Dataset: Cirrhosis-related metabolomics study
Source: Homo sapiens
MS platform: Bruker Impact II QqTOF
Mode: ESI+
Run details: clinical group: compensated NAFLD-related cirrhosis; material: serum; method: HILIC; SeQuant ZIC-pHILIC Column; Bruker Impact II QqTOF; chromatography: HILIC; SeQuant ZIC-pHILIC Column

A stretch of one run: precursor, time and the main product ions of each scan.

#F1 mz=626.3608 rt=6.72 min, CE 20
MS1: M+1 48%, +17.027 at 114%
414.3065: 100
415.3104: 37
432.3178: 23
450.3304: 29
451.3318: 11
620.9025: 11
626.3600: 27

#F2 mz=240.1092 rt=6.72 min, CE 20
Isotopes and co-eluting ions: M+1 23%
240.1075: 100

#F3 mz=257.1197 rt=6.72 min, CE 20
108.0477: 100
125.0759: 68
257.1199: 77

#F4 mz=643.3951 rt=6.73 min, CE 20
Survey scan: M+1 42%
414.3061: 100
415.3110: 40
432.3160: 91
433.3192: 26
450.3283: 26
608.3502: 17
626.3596: 41
627.3604: 17
627.9042: 16
628.4011: 25
643.3943: 21

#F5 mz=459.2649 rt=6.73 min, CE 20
155.0155: 91
287.2425: 100
422.2835: 64

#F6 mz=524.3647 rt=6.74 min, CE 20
86.0996: 3
104.1104: 72
105.1138: 4
184.0782: 100
185.0817: 6
186.0830: 1
258.1158: 2
341.3125: 1
504.3522: 2
506.3685: 5
507.3712: 1
522.3633: 37

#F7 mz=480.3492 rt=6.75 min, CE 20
86.0994: 7
98.9875: 3
104.1105: 100
105.1138: 4
125.0036: 3
155.0147: 2
181.0309: 2
184.0786: 26
240.1063: 3
289.2590: 3
341.3111: 2
363.2967: 4
464.3210: 4
480.3536: 46

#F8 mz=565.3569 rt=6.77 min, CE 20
104.1101: 100
184.0775: 66

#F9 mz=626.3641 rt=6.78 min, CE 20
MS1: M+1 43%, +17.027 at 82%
414.3078: 100
415.3104: 26
432.3186: 35
433.3202: 14
450.3305: 37
608.3533: 12
620.8990: 10
626.3621: 34

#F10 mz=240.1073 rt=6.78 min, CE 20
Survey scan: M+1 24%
240.1068: 100

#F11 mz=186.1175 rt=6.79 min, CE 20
82.0681: 18
100.0801: 12
128.0749: 100

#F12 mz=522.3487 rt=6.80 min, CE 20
86.0995: 3
104.1105: 71
105.1139: 3
184.0782: 100
185.0814: 5
258.1165: 2
504.3512: 2
506.3690: 5
520.3487: 7

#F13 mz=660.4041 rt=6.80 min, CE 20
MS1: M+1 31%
413.3115: 81
430.3039: 53
431.3246: 100
432.3274: 40
448.3167: 71
466.3259: 48
496.3456: 39
642.4037: 37
660.4039: 72

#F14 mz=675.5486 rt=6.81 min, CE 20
184.0786: 100
675.5543: 36

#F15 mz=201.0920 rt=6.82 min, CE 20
84.0471: 100

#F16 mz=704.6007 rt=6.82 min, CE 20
184.0780: 100
185.0813: 7
496.3513: 7
702.5729: 7

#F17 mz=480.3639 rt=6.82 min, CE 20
86.0999: 10
98.9876: 3
104.1107: 100
105.1140: 6
125.0038: 4
181.0280: 3
184.0786: 21
185.0833: 3
240.1035: 3
341.3119: 3
363.2946: 7

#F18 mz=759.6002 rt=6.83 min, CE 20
184.0776: 100
743.4372: 17

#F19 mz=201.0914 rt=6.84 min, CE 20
84.0478: 100
90.0573: 58

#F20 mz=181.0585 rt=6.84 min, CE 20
69.0360: 100

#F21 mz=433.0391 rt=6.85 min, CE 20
119.0884: 34
155.0148: 35
257.0051: 100
259.0028: 65
263.2426: 24
337.2780: 62

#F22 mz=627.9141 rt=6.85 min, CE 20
414.3067: 100
415.3131: 17
432.3181: 35
450.3255: 28
620.8962: 24
626.3612: 28

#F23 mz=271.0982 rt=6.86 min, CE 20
122.0286: 27
139.0546: 100

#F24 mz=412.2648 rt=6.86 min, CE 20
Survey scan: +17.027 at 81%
155.0142: 100
313.2789: 96
393.2482: 46

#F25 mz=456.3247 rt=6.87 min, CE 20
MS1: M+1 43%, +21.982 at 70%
81.0724: 9
95.0890: 15
98.9875: 22
155.0150: 76
173.0254: 14
265.2591: 23
266.2625: 8
339.2964: 100
340.2990: 36
341.3114: 42
342.3151: 14
419.2649: 91
420.2658: 32
421.2797: 43
422.2855: 10

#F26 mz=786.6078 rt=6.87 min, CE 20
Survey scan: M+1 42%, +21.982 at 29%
184.0779: 100
783.5798: 19
784.5939: 48
786.6083: 57

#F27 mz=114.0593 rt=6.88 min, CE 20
114.0697: 100

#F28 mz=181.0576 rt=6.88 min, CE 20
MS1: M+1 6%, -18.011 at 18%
69.0363: 100
75.0292: 11
133.0370: 11

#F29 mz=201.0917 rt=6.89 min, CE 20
84.0475: 100
90.0584: 38

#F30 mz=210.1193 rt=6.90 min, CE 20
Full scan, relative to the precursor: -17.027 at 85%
101.0445: 100

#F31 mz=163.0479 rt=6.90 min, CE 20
74.0628: 100

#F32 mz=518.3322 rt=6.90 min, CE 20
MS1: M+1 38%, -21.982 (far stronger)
86.0999: 5
104.1105: 88
125.0029: 2
184.0782: 100
185.0820: 2
258.1146: 3
339.2970: 2
459.2579: 9
502.3381: 3
504.3538: 7
518.3316: 17

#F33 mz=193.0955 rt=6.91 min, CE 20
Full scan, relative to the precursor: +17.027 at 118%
121.0321: 100

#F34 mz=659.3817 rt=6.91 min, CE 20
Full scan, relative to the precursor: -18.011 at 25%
413.3036: 44
430.3036: 94
431.3181: 62
448.3144: 100
466.3259: 82
642.3624: 51

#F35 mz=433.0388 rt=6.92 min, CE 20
119.0884: 16
155.0158: 21
257.0048: 100
258.0073: 14
259.0024: 51
337.2815: 25

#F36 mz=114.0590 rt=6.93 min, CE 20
86.0631: 100

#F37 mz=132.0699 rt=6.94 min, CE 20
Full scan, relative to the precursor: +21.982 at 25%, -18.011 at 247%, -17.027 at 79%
73.0677: 46
86.0636: 100

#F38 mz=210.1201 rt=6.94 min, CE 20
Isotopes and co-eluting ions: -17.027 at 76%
101.0436: 100
130.1259: 40

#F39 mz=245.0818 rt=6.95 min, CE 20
113.0381: 100

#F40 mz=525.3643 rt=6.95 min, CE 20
86.0995: 4
104.1104: 77
105.1139: 6
125.0038: 1
184.0782: 100
185.0816: 7
186.0826: 1
258.1154: 2
341.3123: 2
506.3675: 6
507.3729: 2
522.3640: 6
523.3662: 16

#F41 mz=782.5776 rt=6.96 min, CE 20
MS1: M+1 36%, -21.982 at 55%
184.0781: 100
782.5774: 74

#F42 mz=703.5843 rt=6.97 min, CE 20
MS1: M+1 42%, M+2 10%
184.0779: 100
185.0806: 6
496.3485: 4
683.9446: 6
701.5711: 12
703.5840: 41

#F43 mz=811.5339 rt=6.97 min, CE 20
184.0770: 100

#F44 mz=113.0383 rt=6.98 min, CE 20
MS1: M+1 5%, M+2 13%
70.0322: 55
86.0630: 100
96.0115: 50
113.0386: 71

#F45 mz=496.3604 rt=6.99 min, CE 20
86.0996: 3
104.1105: 63
105.1138: 3
125.0039: 1
184.0783: 100
185.0817: 5
258.1165: 2
313.2800: 1
478.3380: 5
479.3425: 1

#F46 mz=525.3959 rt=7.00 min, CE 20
86.0998: 3
104.1105: 78
105.1140: 5
125.0036: 2
184.0783: 100
185.0818: 8
258.1151: 2
341.3115: 1
506.3685: 6
507.3716: 2
522.3622: 6
523.3671: 15

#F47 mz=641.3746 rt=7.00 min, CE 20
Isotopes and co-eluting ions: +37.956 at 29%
412.2928: 29
414.3076: 100
415.3105: 33
430.3030: 75
431.3101: 22
432.3185: 90
626.3653: 58
627.9091: 22

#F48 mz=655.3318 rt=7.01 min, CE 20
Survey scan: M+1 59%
113.0377: 60
155.0142: 40
245.0821: 31
313.2791: 74
393.2481: 100
448.3159: 30

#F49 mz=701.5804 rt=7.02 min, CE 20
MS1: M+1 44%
184.0776: 100
185.0815: 5
683.4395: 7
683.9460: 6

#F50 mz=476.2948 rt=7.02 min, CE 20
81.0737: 16
95.0885: 19
98.9876: 67
104.1109: 29
119.0889: 20
121.1053: 18
155.0155: 38
171.1212: 17
173.0265: 79
189.1697: 20
203.1844: 31
269.2337: 53
287.2431: 100
288.2461: 24
289.2593: 16
361.2823: 97
362.2840: 23
363.2942: 30
441.2487: 54
443.2618: 14
459.2606: 41

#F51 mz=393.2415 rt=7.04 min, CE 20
155.0149: 100
